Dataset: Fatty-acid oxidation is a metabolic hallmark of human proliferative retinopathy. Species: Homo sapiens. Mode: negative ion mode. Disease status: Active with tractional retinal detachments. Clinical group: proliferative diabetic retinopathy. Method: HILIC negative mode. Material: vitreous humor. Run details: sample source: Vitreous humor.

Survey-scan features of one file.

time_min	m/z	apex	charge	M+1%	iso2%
14.52	141.017	1.8e6	-	-	-
14.54	172.951	3.0e5	-	-	-
14.55	311.169	2.8e5	1	22	-
14.56	119.017	3.9e5	-	-	-
14.56	141.017	1.8e6	-	-	-
14.57	119.017	3.8e5	-	-	-
14.58	76.970	1.2e6	-	-	-
14.58	86.000	4.5e5	-	-	-
14.59	325.185	2.8e5	-	-	-
14.60	141.017	2.0e6	-	-	-
14.60	76.970	1.2e6	-	-	-
14.60	227.202	7.4e5	-	-	-
14.60	293.179	3.8e5	1	18	-
14.60	119.017	3.4e5	-	-	-
14.61	339.200	3.4e5	-	-	-
14.62	108.996	7.4e5	-	-	-
14.62	86.000	5.4e5	-	-	-
14.62	172.951	2.8e5	-	-	-
14.62	319.232	2.2e5	-	-	-
14.62	105.989	1.8e5	-	-	-
14.63	307.195	1.7e5	1	12	-
14.63	305.216	3.7e5	-	-	-
14.64	241.217	1.6e5	-	-	-
14.66	172.951	2.6e5	-	-	-
14.67	177.040	7.6e5	-	-	-
14.67	172.951	2.5e5	-	-	-
14.68	108.996	5.7e5	-	-	-
14.68	250.145	3.0e5	-	-	-
14.69	86.000	5.6e5	-	-	-
14.69	281.249	2.9e5	-	-	-
14.74	175.051	1.6e5	-	-	-
14.75	172.952	2.5e5	-	-	-
14.75	108.996	3.7e5	-	-	-
14.76	211.065	4.4e5	-	-	-
14.76	172.951	2.6e5	-	-	-
14.78	156.013	1.0e6	-	-	-
14.79	284.268	2.0e5	-	-	-
14.81	283.264	1.1e6	-	-	-
14.81	121.030	2.2e5	1	5	-
14.81	86.000	6.4e5	-	-	-
14.83	172.952	2.0e5	-	-	-
14.84	141.017	1.8e6	-	-	-
14.84	105.019	2.3e5	-	-	-
14.84	115.040	2.0e5	-	-	-
14.84	90.028	1.6e5	-	-	-
14.86	366.053	2.3e5	-	-	-
14.90	108.996	4.5e5	-	-	-
14.91	76.970	6.1e5	-	-	-
14.91	119.017	2.8e5	-	-	-
14.92	175.037	1.6e5	-	-	-
14.94	172.951	2.4e5	-	-	-
14.94	108.996	7.2e5	-	-	-
14.95	141.017	2.0e6	-	-	-
14.95	86.000	7.1e5	-	-	-
14.96	212.065	2.0e5	-	-	-
14.97	108.996	7.1e5	-	-	-
14.99	105.989	3.3e5	-	-	-
14.99	108.996	1.1e6	-	-	-
15.00	105.019	2.3e5	-	-	-
15.01	76.970	9.4e5	-	-	-
15.01	141.017	1.9e6	-	-	-
15.01	172.950	2.2e5	-	-	-
15.05	141.017	1.9e6	-	-	-
15.08	86.000	6.6e5	-	-	-
15.08	119.017	3.8e5	-	-	-
15.10	89.024	1.8e6	-	-	-
15.11	76.970	1.5e6	-	-	-
15.13	89.024	1.8e6	-	-	-
15.14	141.017	2.0e6	-	-	-
15.18	76.970	1.9e6	-	-	-
15.18	175.050	1.6e5	-	-	-
15.19	86.000	6.6e5	-	-	-
15.20	89.024	1.6e6	-	-	-
15.20	119.017	5.0e5	-	-	-
15.21	89.024	1.5e6	-	-	-
15.21	177.040	8.9e5	-	-	-
15.21	86.000	6.5e5	-	-	-
15.21	175.035	1.8e5	-	-	-
15.22	286.105	1.8e5	1	32	-
15.24	172.951	2.1e5	-	-	-
15.25	175.051	1.9e5	-	-	-
15.28	141.017	1.9e6	-	-	-
15.28	89.024	1.4e6	-	-	-
15.28	123.012	5.2e5	-	-	-
15.28	110.993	1.9e5	-	-	-
15.31	175.036	1.7e5	-	-	-
15.33	212.061	2.8e5	-	-	-
15.33	110.993	2.2e5	-	-	-
15.34	141.017	1.6e6	-	-	-
15.34	90.986	1.0e6	-	-	-
15.35	141.017	1.8e6	-	-	-
15.35	175.037	1.6e5	-	-	-
15.36	90.986	1.0e6	-	-	-
15.36	86.000	5.7e5	-	-	-
15.38	141.017	1.6e6	-	-	-
15.39	96.977	2.7e5	-	-	-
15.39	89.024	1.3e6	1	5	2
15.40	90.986	1.2e6	-	-	-
15.41	141.017	1.7e6	-	-	-
15.41	175.051	1.9e5	-	-	-
15.41	172.966	1.9e5	-	-	-
15.42	119.017	6.5e5	-	-	-
15.42	90.986	1.4e6	-	-	-
15.43	110.993	2.9e5	-	-	-
15.44	212.061	2.7e5	-	-	-
15.44	89.024	1.3e6	-	-	-
15.45	175.035	2.0e5	-	-	-
15.45	172.950	1.9e5	-	-	-
15.47	89.024	1.6e6	-	-	-
15.47	110.993	2.9e5	-	-	-
15.49	90.986	1.6e6	-	-	-
15.49	89.024	1.4e6	-	-	-
15.51	90.986	1.7e6	-	-	-
15.51	89.024	1.5e6	-	-	-
15.51	177.040	9.9e5	-	-	-
15.51	172.950	1.8e5	-	-	-
15.52	89.024	1.6e6	-	-	-
15.52	96.977	2.6e5	-	-	-
15.53	212.061	2.7e5	-	-	-
15.53	90.986	1.9e6	-	-	-
15.53	78.967	1.6e5	-	-	-
15.54	175.050	1.8e5	-	-	-
15.56	89.024	1.4e6	-	-	-
15.58	175.037	1.8e5	-	-	-
15.59	141.017	1.6e6	-	-	-
15.60	175.037	2.3e5	-	-	-
15.60	141.017	1.6e6	-	-	-
15.60	119.017	7.0e5	-	-	-
15.61	89.025	1.3e6	-	-	-
15.62	175.037	1.9e5	-	-	-
15.62	78.967	1.7e5	-	-	-
15.62	172.950	1.6e5	-	-	-
15.63	110.993	4.4e5	-	-	-
15.64	163.113	1.8e5	-	-	-
15.64	109.996	6.8e5	-	-	-
15.64	141.017	1.4e6	-	-	-
15.64	119.017	7.6e5	-	-	-
15.65	110.993	4.3e5	-	-	-
15.65	212.092	1.8e5	-	-	-
15.65	157.033	1.6e5	-	-	-
15.65	110.000	1.5e5	-	-	-
15.67	89.024	1.6e6	-	-	-
15.67	141.017	1.6e6	-	-	-
15.68	89.024	1.5e6	-	-	-
15.68	96.977	2.5e5	-	-	-
15.69	110.993	4.6e5	-	-	-
15.70	78.967	1.8e5	-	-	-
15.71	212.058	1.6e5	-	-	-
15.73	177.040	1.0e6	-	-	-
15.73	175.051	2.2e5	-	-	-
15.74	96.977	2.5e5	-	-	-
15.75	78.967	1.8e5	-	-	-
15.77	110.000	1.8e5	-	-	-
15.77	78.967	1.8e5	-	-	-
15.78	110.993	5.2e5	-	-	-
15.78	109.996	7.4e5	-	-	-
15.79	89.024	1.6e6	-	-	-
15.79	141.001	1.7e5	-	-	-
15.80	96.977	2.6e5	-	-	-
15.80	100.934	2.5e5	-	-	-
15.81	175.051	2.1e5	-	-	-
15.82	78.967	2.0e5	-	-	-
15.82	141.001	1.7e5	-	-	-
15.83	89.024	1.5e6	-	-	-
15.85	109.996	6.3e5	-	-	-
15.85	96.977	2.6e5	-	-	-
15.86	141.017	1.5e6	-	-	-
15.86	89.024	1.5e6	-	-	-
15.87	78.967	1.8e5	-	-	-
15.88	141.017	1.5e6	1	6	-
15.88	109.996	7.8e5	-	-	-
15.89	89.024	1.6e6	-	-	-
15.89	78.967	1.8e5	-	-	-
15.90	96.977	2.6e5	-	-	-
15.92	109.996	8.1e5	-	-	-
15.93	141.017	1.5e6	-	-	-
15.94	141.017	1.5e6	-	-	-
15.94	96.977	2.6e5	-	-	-
15.95	78.967	1.8e5	-	-	-
15.95	109.996	7.3e5	-	-	-
15.96	96.977	2.3e5	-	-	-
